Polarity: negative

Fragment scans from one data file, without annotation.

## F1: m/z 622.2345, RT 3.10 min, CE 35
vs [above 70% of base peak] | 357.1299; 401.1236
m [10-30%] | 225.0756; 358.1336; 441.1195
w [below 10%] | 266.0949; 289.0863; 390.1429; 402.1270; 511.2273; 579.1337; 579.2223; 603.2228; 604.2256

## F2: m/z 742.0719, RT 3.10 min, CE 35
vs [above 70% of base peak] | 706.0943
m [10-30%] | 707.0972
w [below 10%] | 415.9839; 555.0310; 695.1239; 697.1472; 704.0983

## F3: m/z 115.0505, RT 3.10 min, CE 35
vs [above 70% of base peak] | 71.0563
s [30-70%] | 97.0381

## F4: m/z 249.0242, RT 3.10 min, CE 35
vs [above 70% of base peak] | 181.0363
w [below 10%] | 182.0401

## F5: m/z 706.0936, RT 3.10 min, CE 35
vs [above 70% of base peak] | 555.0311
m [10-30%] | 380.0071; 439.0203; 467.0152; 556.0347
w [below 10%] | 287.9571; 300.9649; 398.0176; 403.9680; 440.0248; 452.0282; 493.0306; 531.0702

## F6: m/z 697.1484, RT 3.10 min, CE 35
vs [above 70% of base peak] | 677.1406
s [30-70%] | 546.0838
m [10-30%] | 348.0696; 678.1438
w [below 10%] | 526.0776; 547.0870

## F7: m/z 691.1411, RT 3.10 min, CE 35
vs [above 70% of base peak] | 364.0355; 540.0666
m [10-30%] | 541.0694
w [below 10%] | 326.0879; 365.0377; 389.0034; 420.0245; 436.0557; 438.0349; 522.0561

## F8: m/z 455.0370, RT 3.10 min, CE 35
vs [above 70% of base peak] | 357.0685; 410.0403
w [below 10%] | 272.8286; 281.9601; 303.8832; 348.0697; 358.0718; 382.0229; 383.0257; 409.0085; 411.0256

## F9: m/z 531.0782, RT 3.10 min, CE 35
vs [above 70% of base peak] | 433.1084; 450.8938
s [30-70%] | 389.7695
m [10-30%] | 181.0362; 204.9807; 380.8302; 432.1240; 433.8895; 451.8956; 452.0833; 484.9873
w [below 10%] | 356.0073; 434.1130; 512.1344

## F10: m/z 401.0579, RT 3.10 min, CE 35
vs [above 70% of base peak] | 358.0512
s [30-70%] | 246.0240
m [10-30%] | 181.0361; 357.0672
w [below 10%] | 197.0311; 247.0282; 261.9891; 279.9997; 288.9996; 332.9760; 339.0703; 344.0057; 359.0542; 362.0162

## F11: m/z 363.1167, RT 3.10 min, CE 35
vs [above 70% of base peak] | 181.0168

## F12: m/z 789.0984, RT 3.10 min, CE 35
vs [above 70% of base peak] | 462.0018
m [10-30%] | 310.9386
w [below 10%] | 463.0048

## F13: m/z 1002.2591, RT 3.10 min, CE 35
vs [above 70% of base peak] | 675.1525
s [30-70%] | 524.0890
m [10-30%] | 348.0570; 420.0782; 676.1549
w [below 10%] | 421.0806; 422.0574; 462.0888; 525.0910; 706.0945

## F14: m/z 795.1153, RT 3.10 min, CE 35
vs [above 70% of base peak] | 446.0369
m [10-30%] | 468.0190
w [below 10%] | 316.9082; 348.0696; 447.0399; 675.1645

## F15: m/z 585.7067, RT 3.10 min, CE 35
vs [above 70% of base peak] | 488.7388
s [30-70%] | 487.7376
w [below 10%] | 389.7693

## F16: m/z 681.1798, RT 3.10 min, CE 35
vs [above 70% of base peak] | 352.8232; 354.0825
s [30-70%] | 354.8190
m [10-30%] | 326.0874; 353.8234; 462.0020
w [below 10%] | 232.8743; 254.8560; 330.8413; 355.0850; 561.9268; 601.9374; 640.0190; 663.8829

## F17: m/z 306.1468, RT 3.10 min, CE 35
vs [above 70% of base peak] | 179.0707; 216.9484; 247.8599
s [30-70%] | 89.0304; 113.0327; 270.8521
m [10-30%] | 101.0315; 119.0438; 131.0450; 143.0461; 161.0584; 216.9913
w [below 10%] | 175.0387; 193.0511

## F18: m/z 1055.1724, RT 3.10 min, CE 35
vs [above 70% of base peak] | 706.0943
m [10-30%] | 707.0976
w [below 10%] | 729.0834

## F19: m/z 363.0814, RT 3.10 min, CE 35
vs [above 70% of base peak] | 180.9573

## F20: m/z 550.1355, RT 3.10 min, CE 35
vs [above 70% of base peak] | 259.0221; 398.8704
s [30-70%] | 399.8720; 452.1668
m [10-30%] | 469.9765; 470.9779; 531.1460
w [below 10%] | 247.8382; 318.9138; 319.9149; 397.8716; 451.9584; 452.0792; 532.8452

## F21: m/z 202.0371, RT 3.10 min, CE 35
vs [above 70% of base peak] | 122.0721
w [below 10%] | 123.0757; 158.0969; 180.0456

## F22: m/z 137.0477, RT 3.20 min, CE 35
vs [above 70% of base peak] | 94.0375
s [30-70%] | 119.0352
m [10-30%] | 83.0317; 93.0422
w [below 10%] | 93.0533; 118.0399

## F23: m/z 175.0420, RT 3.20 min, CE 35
vs [above 70% of base peak] | 156.9735
w [below 10%] | 129.9862

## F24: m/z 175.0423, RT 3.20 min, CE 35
vs [above 70% of base peak] | 156.9490

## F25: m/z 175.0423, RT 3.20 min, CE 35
vs [above 70% of base peak] | 156.9860

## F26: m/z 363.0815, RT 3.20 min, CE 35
vs [above 70% of base peak] | 181.0221

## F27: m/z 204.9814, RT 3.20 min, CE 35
vs [above 70% of base peak] | 125.0218
w [below 10%] | 79.9560; 97.0277; 99.0068; 113.0222; 124.0378; 126.0251; 141.0161; 187.0202

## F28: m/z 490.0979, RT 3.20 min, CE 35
vs [above 70% of base peak] | 348.0702
m [10-30%] | 349.0735
w [below 10%] | 222.9269; 236.9427; 276.9376; 338.9382; 370.0525; 410.0125; 452.9506

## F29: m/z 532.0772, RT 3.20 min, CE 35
vs [above 70% of base peak] | 204.9808; 488.9963
s [30-70%] | 181.0362; 380.0069; 380.8306; 411.0187
m [10-30%] | 206.0851; 320.0082; 326.0882; 364.0352; 381.0092; 382.0083; 434.1713; 471.8737

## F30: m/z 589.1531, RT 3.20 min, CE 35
vs [above 70% of base peak] | 319.0663
w [below 10%] | 320.0697; 330.8412; 413.8628; 490.7431; 490.9022

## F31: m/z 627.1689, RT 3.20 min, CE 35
vs [above 70% of base peak] | 326.0878; 610.0190
s [30-70%] | 300.0721; 462.0020
m [10-30%] | 260.8730; 300.1193; 464.0014; 475.9368; 476.9340; 483.9847; 484.9869; 507.0187; 550.0517; 583.0548

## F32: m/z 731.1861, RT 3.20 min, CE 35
vs [above 70% of base peak] | 687.1942
m [10-30%] | 610.1345; 611.1379; 688.1972
w [below 10%] | 365.1345; 433.9999; 464.0104; 640.1458; 641.1480

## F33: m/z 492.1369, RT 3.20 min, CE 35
vs [above 70% of base peak] | 326.0878
m [10-30%] | 327.0911; 425.0046; 446.0254
w [below 10%] | 270.1455; 316.9505; 341.9677; 348.0698; 349.0731; 350.0748; 380.0072; 447.0282; 465.0362; 474.9859

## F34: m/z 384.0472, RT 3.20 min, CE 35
vs [above 70% of base peak] | 348.0697
m [10-30%] | 349.0731

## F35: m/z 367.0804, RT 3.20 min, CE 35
vs [above 70% of base peak] | 287.8588
m [10-30%] | 196.0439; 323.0519; 349.0498
w [below 10%] | 191.1484; 214.0562; 225.0298; 232.1309; 235.1422; 268.8591; 269.8577; 277.0769; 294.9047; 321.9393

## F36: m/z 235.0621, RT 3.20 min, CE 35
vs [above 70% of base peak] | 106.9908; 124.0190
s [30-70%] | 171.0937
m [10-30%] | 80.9727; 127.0633; 153.0814
w [below 10%] | 79.9649; 109.0510; 145.9445; 177.0394; 191.9368; 207.0640

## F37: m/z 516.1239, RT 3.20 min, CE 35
vs [above 70% of base peak] | 418.1454
m [10-30%] | 419.1489
w [below 10%] | 400.1334

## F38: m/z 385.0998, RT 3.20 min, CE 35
vs [above 70% of base peak] | 181.0542
w [below 10%] | 138.0445; 182.0584

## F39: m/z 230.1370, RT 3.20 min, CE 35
vs [above 70% of base peak] | 187.1266
s [30-70%] | 213.1084
w [below 10%] | 169.1144; 188.1304; 214.1123

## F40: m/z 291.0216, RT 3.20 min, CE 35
vs [above 70% of base peak] | 211.0638
w [below 10%] | 209.0482; 210.0767; 212.0674; 229.0172; 255.0441

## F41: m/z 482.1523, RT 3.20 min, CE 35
vs [above 70% of base peak] | 261.0614
m [10-30%] | 184.8856; 214.8960; 217.0715; 330.9068; 364.0349; 381.0147
w [below 10%] | 175.0245; 262.0649; 305.9382; 348.0694; 349.0731; 438.0433; 463.9617

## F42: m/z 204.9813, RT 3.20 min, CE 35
vs [above 70% of base peak] | 125.0276
m [10-30%] | 79.9559; 124.0378
w [below 10%] | 97.0276; 99.0089; 111.0065; 113.0221; 123.0061; 124.0096; 126.0251; 141.0162; 161.8461; 187.0201; 187.0308

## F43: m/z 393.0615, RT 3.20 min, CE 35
vs [above 70% of base peak] | 272.8285
s [30-70%] | 274.0006; 348.0696; 365.9568; 374.1017
m [10-30%] | 270.8282; 272.9917; 347.9460; 348.9560; 375.1051
w [below 10%] | 232.8737; 260.8732; 312.9846; 332.8713

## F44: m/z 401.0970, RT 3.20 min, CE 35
vs [above 70% of base peak] | 358.0863
s [30-70%] | 246.0489
m [10-30%] | 181.0550; 357.1022; 359.0894
w [below 10%] | 197.0514; 247.0532; 280.0275; 280.9896; 289.0288; 303.0565; 344.0402; 354.9394; 362.0516

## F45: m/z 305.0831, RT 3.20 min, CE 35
vs [above 70% of base peak] | 137.0475
s [30-70%] | 269.1024
w [below 10%] | 96.9681; 135.0415; 138.0509; 174.9716; 207.0332; 247.8612; 260.9211; 268.9557; 270.1056

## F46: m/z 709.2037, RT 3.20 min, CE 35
vs [above 70% of base peak] | 338.1176
s [30-70%] | 412.0179; 558.0391
m [10-30%] | 260.1401; 382.0078; 442.0284; 454.0289; 496.0391; 533.0711; 557.0370
w [below 10%] | 339.1208; 360.0992; 382.1072; 384.0229

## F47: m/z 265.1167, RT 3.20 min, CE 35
vs [above 70% of base peak] | 113.0330
s [30-70%] | 85.0354; 129.0295; 157.0271; 247.1038
m [10-30%] | 87.0149; 95.0208; 99.0160; 175.0394; 189.0927; 205.0892; 206.8722; 220.9967; 221.9481

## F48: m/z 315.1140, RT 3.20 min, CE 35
vs [above 70% of base peak] | 269.1035
s [30-70%] | 137.0488; 270.9765
w [below 10%] | 138.0522; 139.0647; 216.9316; 224.9238; 270.1083; 270.1360; 271.8623; 297.1375

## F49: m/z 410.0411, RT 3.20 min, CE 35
vs [above 70% of base peak] | 364.0347
m [10-30%] | 365.0381
w [below 10%] | 257.9470; 258.9483

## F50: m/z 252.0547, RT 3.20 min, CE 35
vs [above 70% of base peak] | 124.0070
m [10-30%] | 207.9131
w [below 10%] | 126.0025; 172.8852; 190.0176; 210.1243; 234.0071; 234.0436

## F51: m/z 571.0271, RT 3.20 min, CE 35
vs [above 70% of base peak] | 381.0147
s [30-70%] | 483.0464; 527.0365
m [10-30%] | 326.0876; 382.0178
w [below 10%] | 222.9914; 261.8319; 437.0414; 439.0562; 472.7722; 481.0306; 484.0492; 500.0720

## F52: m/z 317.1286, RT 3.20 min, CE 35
vs [above 70% of base peak] | 299.1156
s [30-70%] | 128.0463
m [10-30%] | 146.0587; 188.0732; 239.0890; 259.9532; 281.1035
w [below 10%] | 161.9322; 170.0610; 177.9287; 181.0528; 270.9570; 273.9999; 300.1192

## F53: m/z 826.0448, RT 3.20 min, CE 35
vs [above 70% of base peak] | 706.0942
m [10-30%] | 707.0970
w [below 10%] | 476.9665; 498.9556; 499.9555; 555.0310; 650.0111; 674.9806

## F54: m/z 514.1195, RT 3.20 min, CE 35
vs [above 70% of base peak] | 348.0698
m [10-30%] | 349.0731
w [below 10%] | 363.9733; 476.9668; 477.9702

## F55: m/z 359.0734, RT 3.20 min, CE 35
vs [above 70% of base peak] | 226.9311
s [30-70%] | 220.9304; 314.0665
m [10-30%] | 181.0361; 221.0040
w [below 10%] | 137.0349; 227.9339; 269.0777; 291.8835; 312.9166; 313.0376; 323.9737; 340.9405; 342.0941

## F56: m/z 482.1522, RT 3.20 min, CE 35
vs [above 70% of base peak] | 261.0612
s [30-70%] | 401.7633
m [10-30%] | 217.0713; 384.7605
w [below 10%] | 157.0138; 175.0243; 184.8855; 262.0647; 383.7622; 385.0375; 395.9035; 402.7641

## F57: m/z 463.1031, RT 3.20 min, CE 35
vs [above 70% of base peak] | 365.1349
s [30-70%] | 310.9387
m [10-30%] | 259.0576; 311.9416; 312.9352; 326.0877; 358.0897; 361.0525; 366.1380; 381.0147
w [below 10%] | 206.9277; 327.0909; 409.0473; 417.9814

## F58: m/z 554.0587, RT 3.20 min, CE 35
vs [above 70% of base peak] | 326.0877; 439.0202
s [30-70%] | 403.9679
m [10-30%] | 287.9571; 380.0070; 402.8730; 452.0280; 467.0150
w [below 10%] | 327.0910; 398.0173; 493.0308; 495.0094; 509.0253; 536.0106

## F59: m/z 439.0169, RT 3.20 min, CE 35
vs [above 70% of base peak] | 319.0665; 324.0808; 422.0812
s [30-70%] | 325.0647; 341.0485
m [10-30%] | 306.0702; 363.0440; 422.0017
w [below 10%] | 265.0437; 294.9737; 302.0513; 307.0543; 320.0704; 404.0706

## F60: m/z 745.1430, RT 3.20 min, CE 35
vs [above 70% of base peak] | 594.0784
m [10-30%] | 520.0779; 595.0814; 707.0973
w [below 10%] | 417.9825; 419.0542; 478.0675; 493.0542; 532.0779; 611.1197; 698.1502; 706.0940; 708.0996; 727.1320

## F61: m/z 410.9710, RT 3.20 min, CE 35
vs [above 70% of base peak] | 291.0206
m [10-30%] | 364.0343; 393.0071
w [below 10%] | 232.8737; 247.8383; 290.0335; 292.0243; 312.0153; 323.0258; 331.1028; 331.9523; 365.0378; 367.8569

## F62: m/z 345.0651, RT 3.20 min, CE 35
vs [above 70% of base peak] | 282.0742
s [30-70%] | 113.0241; 175.0244; 247.8385; 264.1602
m [10-30%] | 265.1636; 283.0775
w [below 10%] | 210.9912; 225.0073; 264.8317; 298.9153; 299.1246; 313.0566; 326.0702

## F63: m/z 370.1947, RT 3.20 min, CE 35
vs [above 70% of base peak] | 194.1453
s [30-70%] | 294.1709
m [10-30%] | 272.8514
w [below 10%] | 110.0798; 113.0322; 195.1492; 270.8516; 271.8520; 287.8560; 289.8506; 295.1744; 308.1878; 310.1674; 352.1814

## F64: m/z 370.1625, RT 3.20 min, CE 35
vs [above 70% of base peak] | 194.1293
s [30-70%] | 294.1456
w [below 10%] | 110.0718; 113.0239; 195.1330; 270.8284; 272.8273; 295.1490; 308.1613; 310.1406; 352.1510

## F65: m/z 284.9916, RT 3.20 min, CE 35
vs [above 70% of base peak] | 96.9598; 165.0413
w [below 10%] | 113.0241; 166.0447; 175.0243; 241.9520; 247.8384; 248.8468

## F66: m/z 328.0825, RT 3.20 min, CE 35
vs [above 70% of base peak] | 96.9596
m [10-30%] | 152.8946; 216.9090; 224.8793; 230.1143; 236.9157; 256.9053
w [below 10%] | 129.0187; 161.0449; 177.0224; 208.0280; 208.9369; 241.1011; 270.8278

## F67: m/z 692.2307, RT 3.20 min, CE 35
vs [above 70% of base peak] | 365.1349
s [30-70%] | 326.0878
m [10-30%] | 245.0929; 364.0348; 365.0382; 366.1382; 540.0666; 541.0699
w [below 10%] | 327.0912; 366.0424; 542.0705

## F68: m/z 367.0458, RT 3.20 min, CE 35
vs [above 70% of base peak] | 287.8311
s [30-70%] | 196.0247; 323.0225
m [10-30%] | 214.0352; 268.8330; 349.0168
w [below 10%] | 219.9811; 230.1141; 235.1196; 246.0434; 277.0498; 294.8486; 294.8770; 324.0258

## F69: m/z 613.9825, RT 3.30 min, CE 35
vs [above 70% of base peak] | 516.0134
m [10-30%] | 517.0176
w [below 10%] | 515.8899; 516.7363

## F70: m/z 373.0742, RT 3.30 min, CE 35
vs [above 70% of base peak] | 241.0034; 274.8505; 327.0345
s [30-70%] | 184.9718; 254.0584; 276.0422; 284.9972
m [10-30%] | 156.9743; 158.9536; 275.0976; 328.0134; 330.0281; 343.0081; 356.1231

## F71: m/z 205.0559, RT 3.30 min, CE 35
vs [above 70% of base peak] | 124.9947
s [30-70%] | 187.0231

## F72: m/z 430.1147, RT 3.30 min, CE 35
vs [above 70% of base peak] | 232.8739; 395.9702
s [30-70%] | 247.8385; 254.8562; 332.1458; 349.8016; 369.0929; 385.7688; 412.9963
m [10-30%] | 248.8460; 250.8846; 315.0707; 353.0865; 412.9163

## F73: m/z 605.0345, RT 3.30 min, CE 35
vs [above 70% of base peak] | 216.9089
s [30-70%] | 485.0835; 507.0185
m [10-30%] | 506.7070; 508.0182
w [below 10%] | 238.8906; 330.8415; 365.1348; 384.9841; 402.9956; 435.0045; 462.0031; 507.7251; 507.9181

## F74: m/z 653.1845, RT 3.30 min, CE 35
vs [above 70% of base peak] | 326.0874
m [10-30%] | 534.1556
w [below 10%] | 327.0905; 352.8229; 412.9678; 532.7026; 533.0975; 533.6972; 554.6910; 555.1067

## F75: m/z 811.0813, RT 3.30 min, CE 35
vs [above 70% of base peak] | 483.9842
m [10-30%] | 660.0176
w [below 10%] | 270.9205; 332.9208; 483.0389; 484.9875; 675.1653

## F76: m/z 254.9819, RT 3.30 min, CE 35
vs [above 70% of base peak] | 175.0303
m [10-30%] | 99.0089
w [below 10%] | 96.9583; 111.0066; 112.9908; 129.0166

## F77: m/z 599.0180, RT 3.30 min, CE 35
vs [above 70% of base peak] | 501.0489
s [30-70%] | 232.8739; 381.0067; 500.7713
m [10-30%] | 345.8055; 478.7891; 502.0522; 502.1788; 581.0068; 581.1822
w [below 10%] | 382.0099; 411.0173; 460.9635; 518.9156

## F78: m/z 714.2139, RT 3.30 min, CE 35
vs [above 70% of base peak] | 348.0697
m [10-30%] | 365.1350
w [below 10%] | 245.0929; 326.0879; 349.0731; 366.1384; 388.0094

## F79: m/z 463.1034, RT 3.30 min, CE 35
vs [above 70% of base peak] | 365.1347
s [30-70%] | 287.9790; 310.9385
m [10-30%] | 294.9736; 311.9415; 342.7875; 344.0405; 361.0435; 362.0472; 365.7922; 366.1380; 444.0817
w [below 10%] | 216.9087; 445.0846

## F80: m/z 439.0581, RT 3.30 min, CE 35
vs [above 70% of base peak] | 319.0977
s [30-70%] | 324.1133; 325.0974; 341.0815; 422.1213
m [10-30%] | 324.1084; 325.0926; 363.0785
w [below 10%] | 265.0697; 306.1012; 307.0834; 320.1015; 404.1092; 422.0413

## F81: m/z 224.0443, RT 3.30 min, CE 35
vs [above 70% of base peak] | 124.0168

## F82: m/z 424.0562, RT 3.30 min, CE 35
vs [above 70% of base peak] | 326.0876
s [30-70%] | 253.0463; 271.0568
m [10-30%] | 365.1346; 387.1168; 406.8901
w [below 10%] | 254.8559; 267.0748; 282.0049; 312.8308; 326.9336; 327.0909; 361.7989; 406.7423

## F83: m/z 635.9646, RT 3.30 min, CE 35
vs [above 70% of base peak] | 516.0136
m [10-30%] | 517.0166
w [below 10%] | 270.8285; 468.0186; 537.8683; 537.9958; 538.7187

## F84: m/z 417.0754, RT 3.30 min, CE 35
vs [above 70% of base peak] | 400.1384
m [10-30%] | 285.1012
w [below 10%] | 155.0623; 243.0867; 254.8819; 284.1172; 297.1123; 302.0810; 303.1128; 319.0984; 320.0936; 382.1263

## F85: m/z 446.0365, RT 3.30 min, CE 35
vs [above 70% of base peak] | 326.0878
s [30-70%] | 327.0912
m [10-30%] | 328.0450; 348.0697; 349.0730; 368.0561
w [below 10%] | 175.0244; 257.0777; 270.0631; 294.9753; 296.9496; 317.0987; 328.0923; 428.1305

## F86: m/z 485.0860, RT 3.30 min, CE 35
vs [above 70% of base peak] | 365.1348
s [30-70%] | 386.7594
m [10-30%] | 245.0928; 366.1380; 387.7756; 414.0362
w [below 10%] | 246.0961; 370.0461; 384.7605; 388.0821; 398.0414; 403.7599; 405.7566; 442.0308

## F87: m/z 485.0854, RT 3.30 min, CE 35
vs [above 70% of base peak] | 365.1349
m [10-30%] | 245.0929; 366.1383
w [below 10%] | 216.9093; 246.0961; 270.9203; 316.9084; 332.9209; 333.9241; 334.9187; 348.0698; 365.0423; 387.7748; 467.0821

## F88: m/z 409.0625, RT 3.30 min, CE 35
vs [above 70% of base peak] | 319.0665; 372.9859
s [30-70%] | 264.9203; 341.0484
m [10-30%] | 264.9940; 320.0702; 373.9887; 378.9520; 390.9597
w [below 10%] | 148.9090; 363.0313; 365.0103; 379.0257; 391.9612

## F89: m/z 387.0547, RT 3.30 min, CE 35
vs [above 70% of base peak] | 341.0485
w [below 10%] | 273.9999; 311.0378; 319.0666; 342.0520

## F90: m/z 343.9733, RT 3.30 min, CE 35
vs [above 70% of base peak] | 224.0230
s [30-70%] | 246.0051
m [10-30%] | 243.9564
w [below 10%] | 124.0068; 225.0264; 246.8512; 254.8560; 325.9472

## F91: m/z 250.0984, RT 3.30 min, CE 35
vs [above 70% of base peak] | 121.0427
s [30-70%] | 170.9054
m [10-30%] | 168.9044; 178.0332; 232.8949
w [below 10%] | 73.0168; 116.0269; 122.0461; 128.0458; 169.9046; 207.1319; 231.9575
